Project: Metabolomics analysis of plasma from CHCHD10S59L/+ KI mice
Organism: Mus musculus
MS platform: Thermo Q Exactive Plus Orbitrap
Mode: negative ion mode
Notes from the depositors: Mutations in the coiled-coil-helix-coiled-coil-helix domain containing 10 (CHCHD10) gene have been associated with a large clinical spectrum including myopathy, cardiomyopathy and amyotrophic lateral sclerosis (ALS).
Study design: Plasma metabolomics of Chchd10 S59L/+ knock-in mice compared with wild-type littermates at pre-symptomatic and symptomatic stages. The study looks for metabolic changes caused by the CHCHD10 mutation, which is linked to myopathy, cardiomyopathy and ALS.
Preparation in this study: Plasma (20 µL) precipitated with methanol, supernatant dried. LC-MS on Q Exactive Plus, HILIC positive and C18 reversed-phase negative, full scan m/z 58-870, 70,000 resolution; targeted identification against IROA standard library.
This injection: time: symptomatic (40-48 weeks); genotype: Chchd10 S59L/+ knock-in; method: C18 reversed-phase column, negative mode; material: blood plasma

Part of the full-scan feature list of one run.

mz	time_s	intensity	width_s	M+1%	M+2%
118.926	230	2.9e5	70	-	-
96.968	250	3.4e5	374	-	-
197.807	260	3.1e5	196	-	-
205.839	289	7.3e5	336	-	-
128.034	291	4.6e5	257	-	-
117.018	295	3.0e5	53	-	-
207.836	296	7.4e5	347	-	-
99.925	296	6.0e5	115	-	-
144.923	297	6.6e5	10	-	-
118.926	297	2.9e5	12	-	-
144.923	302	6.8e5	10	-	-
132.867	311	4.3e5	33	-	-
118.926	316	3.0e5	25	-	-
170.832	319	1.5e6	334	-	-
217.865	331	5.9e5	394	-	-
144.923	335	7.3e5	32	-	-
118.926	335	3.0e5	13	-	-
157.862	339	3.9e5	368	-	-
174.828	339	3.1e5	285	-	-
122.893	339	4.4e5	372	-	-
172.829	339	7.6e5	296	-	-
168.835	340	9.2e5	329	-	-
132.867	351	6.0e5	44	-	-
61.987	353	3.0e5	164	-	-
118.926	353	3.0e5	5	-	-
118.926	359	3.4e5	7	-	-
118.926	370	3.1e5	10	-	-
118.926	375	3.0e5	3	-	-
101.060	376	4.7e5	57	-	-
289.974	376	3.7e5	61	-	-
118.926	376	3.0e5	2	6	-
146.960	377	3.1e5	30	-	-
145.050	380	6.3e6	61	7	-
167.032	380	9.2e5	47	8	-
343.995	383	4.3e5	1	14	-
118.926	383	3.0e5	5	-	-
118.926	390	3.1e5	6	-	-
118.926	393	3.0e5	5	-	-
146.960	394	3.3e5	17	-	-
144.923	396	9.1e5	68	-	-
118.926	397	3.0e5	3	-	-
215.868	397	8.9e5	401	-	-
118.926	399	3.1e5	6	-	-
219.087	402	6.4e5	26	-	-
118.926	406	3.0e5	2	-	-
146.960	407	3.2e5	7	-	-
146.960	413	3.3e5	12	-	-
118.926	414	3.0e5	20	-	-
99.925	417	8.2e5	138	-	-
136.871	419	3.3e5	233	-	-
118.926	427	2.9e5	3	-	-
146.960	431	3.5e5	22	-	-
118.926	432	3.3e5	7	-	-
201.076	442	3.0e5	18	13	-
146.960	443	3.6e5	9	-	-
118.926	443	3.1e5	8	-	-
144.923	445	1.0e6	41	-	-
144.923	451	9.3e5	1	-	-
118.926	453	3.1e5	9	-	-
61.987	455	3.4e5	154	-	-
144.923	455	9.8e5	6	-	-
146.960	460	3.7e5	12	-	-
295.140	461	3.1e5	4	14	-
117.918	462	2.9e5	5	-	-
159.065	462	3.6e6	27	-	-
181.048	463	5.3e5	25	-	-
146.960	463	3.6e5	2	-	-
160.069	463	3.0e5	26	-	-
186.113	465	4.2e5	18	-	-
132.867	466	6.7e5	164	-	-
134.864	466	4.0e5	179	-	-
146.960	466	4.0e5	3	-	-
119.034	472	5.4e5	474	-	-
144.923	476	1.0e6	28	2	-
203.092	481	3.6e5	9	-	-
185.081	482	3.6e5	9	-	-
233.103	482	3.7e5	6	-	-
223.181	486	7.3e5	67	16	-
117.918	487	3.1e5	7	-	-
144.923	489	1.1e6	3	-	-
102.956	490	3.9e5	109	-	-
118.926	490	3.4e5	6	-	-
117.918	492	3.4e5	3	-	-
339.166	493	3.2e5	4	-	-
255.088	494	6.0e5	5	-	-
117.918	495	3.2e5	1	-	-
118.926	496	3.3e5	3	-	-
117.918	498	3.3e5	1	-	-
118.926	499	3.1e5	4	-	-
117.918	502	3.5e5	4	-	-
146.960	506	4.6e5	53	-	-
117.918	506	3.6e5	4	-	-
144.923	507	1.1e6	22	-	-
215.092	508	4.0e5	5	14	-
118.926	509	3.1e5	3	-	-
172.097	510	8.8e5	6	-	-
117.918	510	3.8e5	2	-	-
118.926	511	3.2e5	2	-	-
203.092	512	5.7e5	9	-	-
118.926	512	3.3e5	3	-	-
283.130	515	4.0e5	4	18	-
117.918	515	3.8e5	7	-	-
61.987	517	3.0e5	5	-	-
217.072	518	4.2e5	6	12	-
117.918	519	3.7e5	1	-	-
186.113	519	3.4e6	5	9	-
254.101	519	3.6e5	5	-	-
118.926	520	3.1e5	4	-	-
227.092	523	4.3e5	6	13	-
117.918	523	4.1e5	8	-	-
177.956	523	2.9e5	185	-	-
333.120	526	3.7e5	4	-	-
118.926	526	3.4e5	7	-	-
146.960	526	5.2e5	21	-	-
247.119	528	1.8e6	4	11	-
61.987	531	3.2e5	21	-	-
144.923	531	1.2e6	22	2	-
244.119	532	3.2e5	5	13	-
227.092	533	4.2e5	10	16	-
118.926	533	3.3e5	5	-	-
207.066	534	5.4e5	7	18	-
195.063	534	1.8e7	6	8	1
111.080	534	3.6e6	5	8	-
263.052	534	2.6e6	7	11	-
257.035	534	1.6e6	7	11	-
318.005	534	1.0e6	6	11	-
391.136	534	1.0e6	4	17	4
211.037	534	7.3e5	6	9	9
129.091	534	4.7e5	6	-	-
413.118	534	4.5e5	4	-	-
400.083	534	3.9e5	3	23	-
385.118	534	3.8e5	4	23	-
294.989	534	3.4e5	5	9	-
407.100	534	3.1e5	4	26	-
173.081	534	1.0e8	5	9	1
369.153	534	1.6e6	3	16	4
325.022	534	7.1e5	7	18	-
304.025	534	4.6e5	6	14	-
290.010	534	3.5e5	6	-	-
273.007	534	3.2e5	5	-	-
109.065	535	3.5e5	6	-	-
253.023	535	3.3e5	6	-	-
331.039	535	5.9e5	7	-	-
385.992	535	3.1e5	6	-	-
117.918	536	4.5e5	10	-	-
144.922	537	1.1e6	1	-	-
117.918	538	4.8e5	2	-	-
229.108	539	8.3e5	4	10	-
118.926	539	3.4e5	5	-	-
217.108	540	4.6e5	4	12	-
117.918	540	4.5e5	2	-	-
119.034	542	5.4e5	48	-	-
157.086	542	1.9e6	7	-	-
118.926	543	3.3e5	2	-	-
117.918	543	4.5e5	6	-	-
146.960	544	5.3e5	9	-	-
118.926	544	3.4e5	2	-	-
115.075	545	3.2e5	15	-	-
118.926	548	3.8e5	5	-	-
347.135	550	1.0e6	4	15	3
171.066	550	4.7e5	10	-	-
102.956	551	5.1e5	61	-	-
102.956	553	5.5e5	2	-	-
221.947	554	2.4e6	201	-	-
118.926	554	3.5e5	2	-	-
117.918	555	4.7e5	4	-	-
201.113	555	4.5e5	4	12	-
229.108	555	5.1e5	4	16	-
61.987	555	3.3e5	40	-	-
257.103	556	9.3e5	4	14	-
144.923	556	1.2e6	44	-	-
118.926	556	3.4e5	3	-	-
117.918	557	4.2e5	1	-	-
227.092	557	6.7e5	4	13	-
186.113	558	1.1e6	5	9	-
229.119	558	4.4e5	4	13	-
261.135	558	3.2e5	7	13	-
245.103	559	4.6e5	5	12	-
134.894	559	4.0e5	118	-	-
118.926	559	3.0e5	1	-	-
241.108	561	5.7e6	4	14	1
263.090	561	1.1e6	4	14	-
132.867	561	4.0e5	85	-	-
214.145	562	1.2e6	4	-	-
217.108	563	1.4e6	6	-	-
118.926	563	3.4e5	4	-	-
117.918	564	4.6e5	7	-	-
283.119	566	7.9e5	4	14	-
117.918	566	4.8e5	3	-	-
118.926	566	3.4e5	3	-	-
200.129	567	1.4e6	4	11	-
118.926	568	3.3e5	1	-	-
158.978	569	5.6e5	100	-	-
231.087	569	4.9e5	5	-	-
117.918	570	4.8e5	2	-	-
329.122	570	3.6e5	4	14	-
261.135	570	2.5e6	4	12	2
221.082	570	3.8e5	4	18	-
213.963	571	6.8e5	20	-	-
113.925	571	9.3e5	112	-	-
118.926	571	3.5e5	5	-	-
117.918	571	5.3e5	6	-	-
164.926	571	4.8e5	170	-	-
243.124	574	1.8e6	5	14	2
189.113	574	3.4e5	5	13	-
146.960	575	5.5e5	30	-	-
114.933	575	6.6e5	48	-	-
118.926	575	3.8e5	5	-	-
242.944	578	1.4e6	43	6	-
248.961	578	9.4e5	40	-	-
180.972	578	7.5e5	43	-	-
310.931	578	6.4e5	41	-	-
316.948	578	5.3e5	35	8	-
378.919	578	4.1e5	30	-	-
311.162	580	3.3e5	4	-	-
231.124	581	1.8e6	4	-	-
118.926	581	3.9e5	6	-	-
225.132	581	3.2e5	4	-	-
332.020	581	1.2e6	5	15	-
253.106	581	3.7e5	4	-	-
329.161	581	3.3e5	4	-	-
397.185	582	7.4e6	3	20	-
419.167	582	5.7e6	3	-	-
277.067	582	5.1e6	6	11	2
413.149	582	1.6e6	3	-	-
435.131	582	1.2e6	3	-	-
428.114	582	1.1e6	3	27	-
225.053	582	9.8e5	5	12	-
318.041	582	7.3e5	5	-	-
348.998	582	4.2e5	5	-	-
143.107	582	4.0e5	4	-	-
343.188	582	4.0e5	6	-	-
442.152	582	3.2e5	4	-	-
503.120	582	3.0e5	4	-	-
187.097	582	3.0e8	4	10	1
209.079	582	4.2e7	5	9	1
125.096	582	9.9e6	4	8	-
224.129	582	2.4e6	4	-	-
339.038	582	1.2e6	6	-	-
169.086	582	5.4e5	4	-	-
213.113	582	4.3e5	4	-	-
304.025	582	4.1e5	5	-	-
289.023	582	4.0e5	5	-	-
309.005	582	1.1e6	5	15	-
255.073	582	2.9e5	5	-	-
245.056	582	3.2e5	4	-	-
651.236	582	3.0e5	2	-	-
271.050	583	3.0e6	6	-	-
441.149	583	1.8e6	4	-	-
420.170	583	1.1e6	3	-	-
287.023	583	7.1e5	4	12	-
436.135	583	2.9e5	3	-	-
345.055	583	1.1e6	7	19	-
267.038	584	5.5e5	6	-	-
272.054	584	3.6e5	5	-	-
61.987	584	3.4e5	20	-	-
407.025	584	4.7e5	6	16	-
413.042	584	3.5e5	7	-	-
255.124	588	1.0e6	4	13	-
117.918	588	5.4e5	11	-	-
171.102	589	6.8e6	5	9	-
259.119	589	7.0e5	4	14	-
239.090	589	6.6e5	5	14	-
271.117	589	3.3e5	5	17	-
146.960	590	5.2e5	6	-	-
203.128	590	3.3e5	5	11	-
145.086	590	8.0e5	15	-	-
119.034	590	4.7e5	7	-	-
117.918	591	5.0e5	1	-	-
243.124	592	4.3e6	4	12	1
265.106	592	8.4e5	4	14	-
211.097	592	8.4e5	4	12	-
114.933	593	6.6e5	12	-	-
146.960	593	6.0e5	3	-	-
173.118	593	6.2e5	4	12	-
117.918	594	5.5e5	4	-	-
113.988	595	3.7e5	111	-	-
297.135	596	3.6e5	4	20	-
117.918	596	5.2e5	2	-	-
228.160	597	2.3e6	3	13	-
146.960	598	5.7e5	6	-	-
117.918	598	5.3e5	1	-	-
245.103	598	4.7e5	4	17	-
257.140	599	3.9e5	6	15	-
118.926	599	3.6e5	6	-	-
117.918	599	5.5e5	5	-	-
375.167	599	7.7e5	3	21	-
118.926	600	3.3e5	1	-	-
146.960	600	5.9e5	15	-	-
118.926	601	3.4e5	2	-	-
225.113	602	7.6e5	4	16	-
231.124	602	3.9e5	6	-	-
360.240	602	3.1e5	4	23	-
118.926	603	3.6e5	2	-	-
117.918	604	5.6e5	1	-	-
475.183	604	2.9e5	3	22	-
214.145	604	5.9e6	4	13	-
282.133	604	7.0e5	4	15	-
275.151	605	5.1e5	5	16	-
159.102	606	5.0e5	4	9	-
245.103	606	4.6e5	4	12	-
285.135	607	7.0e5	3	17	-
257.140	608	6.0e5	4	16	-
270.172	608	3.8e5	4	16	-
114.933	608	6.5e5	52	-	-
259.119	608	3.1e5	4	14	-
117.918	608	6.3e5	5	-	-
119.034	608	4.7e5	16	-	-
117.918	609	5.4e5	1	-	-
360.240	610	1.2e6	4	18	3
61.987	611	3.2e5	29	-	-
146.938	612	3.1e5	33	-	-
269.140	612	3.0e6	4	17	2
291.122	612	6.2e5	4	16	-
241.108	612	2.9e5	5	13	-
245.140	613	5.4e5	3	15	-
131.943	614	3.2e5	86	-	-
101.023	615	3.0e5	198	-	-
117.918	615	6.4e5	2	-	-
285.135	615	5.8e5	4	19	-
227.129	615	4.3e5	4	17	-
103.919	615	4.0e5	67	-	-
146.960	616	5.6e5	4	-	-
117.918	616	6.4e5	2	-	-
273.135	617	1.3e6	4	14	-
295.117	617	3.8e5	4	14	-
285.066	617	7.1e5	4	-	-
353.054	617	5.1e5	3	15	-
139.112	617	5.1e5	3	15	-
201.113	617	4.3e7	3	10	1
223.095	617	9.1e6	4	11	1
291.083	617	2.0e6	4	14	2
183.102	617	6.4e5	3	11	-
117.918	618	5.5e5	1	-	-
359.071	618	6.8e5	4	-	-
231.124	619	1.2e6	7	-	-
118.926	620	3.9e5	10	-	-
269.140	621	3.0e6	4	15	1
291.122	621	6.4e5	4	15	-
117.918	621	6.1e5	3	-	-
257.140	622	3.8e5	4	18	-
117.918	622	5.9e5	2	-	-
146.960	623	6.1e5	6	-	-
185.118	624	9.2e5	4	-	-
273.135	625	7.4e5	3	13	-
117.918	625	5.7e5	3	-	-
242.176	626	4.4e5	3	14	-
118.926	626	3.4e5	2	-	-
117.918	627	5.8e5	1	-	-
164.926	627	5.2e5	303	-	-
207.012	627	4.6e5	13	-	-
259.119	627	4.2e5	4	18	-
245.140	627	9.8e5	3	13	-
187.133	628	3.4e6	3	9	-
255.122	628	7.2e5	3	17	-
323.109	628	3.1e5	3	13	-
117.918	628	5.7e5	1	-	-
118.926	628	3.5e5	3	-	-
299.150	629	4.2e5	3	19	-
117.918	630	6.2e5	1	-	-
261.171	632	8.8e5	3	13	-
228.160	633	8.8e6	3	13	1
364.136	633	2.9e5	3	-	-
296.148	633	1.1e6	3	16	-
213.113	634	4.5e5	4	14	-
257.140	635	3.8e5	4	15	-
283.156	635	1.9e6	4	17	-
273.135	635	3.3e5	5	16	-
117.918	636	6.4e5	3	-	-
305.137	636	4.1e5	3	18	9
118.926	636	3.8e5	5	-	-
119.034	636	4.4e5	40	-	-
159.102	637	3.6e5	10	-	-
117.918	637	6.0e5	1	-	-
146.960	639	6.3e5	20	-	-
117.918	639	6.8e5	3	-	-
118.926	639	3.5e5	3	-	-
299.150	639	3.1e5	4	20	-
200.129	639	3.8e5	4	13	-
118.926	640	3.4e5	1	-	-
287.151	641	3.1e6	3	15	2
309.132	641	6.9e5	4	17	-
117.918	642	6.2e5	2	-	-
118.926	642	4.0e5	3	-	-
117.918	643	6.1e5	1	-	-
241.145	644	6.9e5	6	14	-
173.118	644	7.7e5	3	12	-
212.979	645	8.6e5	17	-	-
283.156	645	1.3e6	4	17	-
215.129	646	5.3e7	3	12	1
237.111	646	1.2e7	3	11	1
168.989	646	2.2e6	16	-	-
373.086	646	1.0e6	3	15	-
197.118	646	7.7e5	3	11	-
367.069	646	5.7e5	4	18	-
337.037	646	3.6e5	3	22	-
61.987	646	3.2e5	66	-	-
305.099	646	2.7e6	3	12	3
299.082	646	9.0e5	3	13	-
117.918	646	6.8e5	4	-	-
